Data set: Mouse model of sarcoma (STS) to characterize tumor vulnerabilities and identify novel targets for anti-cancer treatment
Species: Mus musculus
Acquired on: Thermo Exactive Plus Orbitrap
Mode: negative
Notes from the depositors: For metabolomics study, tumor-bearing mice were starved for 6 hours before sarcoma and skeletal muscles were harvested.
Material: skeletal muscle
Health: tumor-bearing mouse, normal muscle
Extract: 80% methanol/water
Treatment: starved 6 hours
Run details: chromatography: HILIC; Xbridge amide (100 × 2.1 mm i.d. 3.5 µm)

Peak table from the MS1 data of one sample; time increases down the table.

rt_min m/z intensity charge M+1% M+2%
1.41 87.045 1.7e5 - - -
1.41 74.033 1.8e4 - - -
1.41 113.024 1.1e4 - - -
1.43 113.061 9.8e3 - - -
1.43 157.051 8.2e3 - - -
1.45 79.957 7.8e4 - - -
1.45 249.078 2.7e4 - - -
1.45 255.088 2.2e4 - - -
1.45 301.052 2.0e4 - - -
1.45 409.146 1.4e4 - - -
1.48 489.277 2.4e5 1 32 -
1.48 101.061 1.6e5 - - -
1.48 393.172 1.5e5 1 19 -
1.48 367.232 1.5e5 1 29 -
1.48 115.076 1.5e5 - - -
1.48 321.044 1.2e5 1 13 -
1.48 407.188 1.2e5 1 24 -
1.48 293.180 1.1e5 - - -
1.48 379.156 7.1e4 - - -
1.48 204.981 4.7e4 - - -
1.48 225.058 4.4e4 - - -
1.48 473.283 4.1e4 - - -
1.48 659.344 3.8e4 - - -
1.48 173.991 3.4e4 - - -
1.48 109.029 3.1e4 - - -
1.48 645.328 3.1e4 - - -
1.48 215.010 2.7e4 - - -
1.48 421.226 2.5e4 - - -
1.48 203.002 2.0e4 - - -
1.48 184.018 1.5e4 - - -
1.48 213.016 1.3e4 - - -
1.48 76.011 7.7e3 - - -
1.50 623.347 3.2e5 1 41 4
1.50 248.080 2.6e5 2 33 -
1.50 665.393 2.6e5 1 30 -
1.50 81.298 2.0e5 - - -
1.50 315.137 1.9e5 1 21 -
1.50 77.794 1.9e5 - - -
1.50 79.956 1.7e5 - - -
1.50 283.111 1.5e5 1 18 -
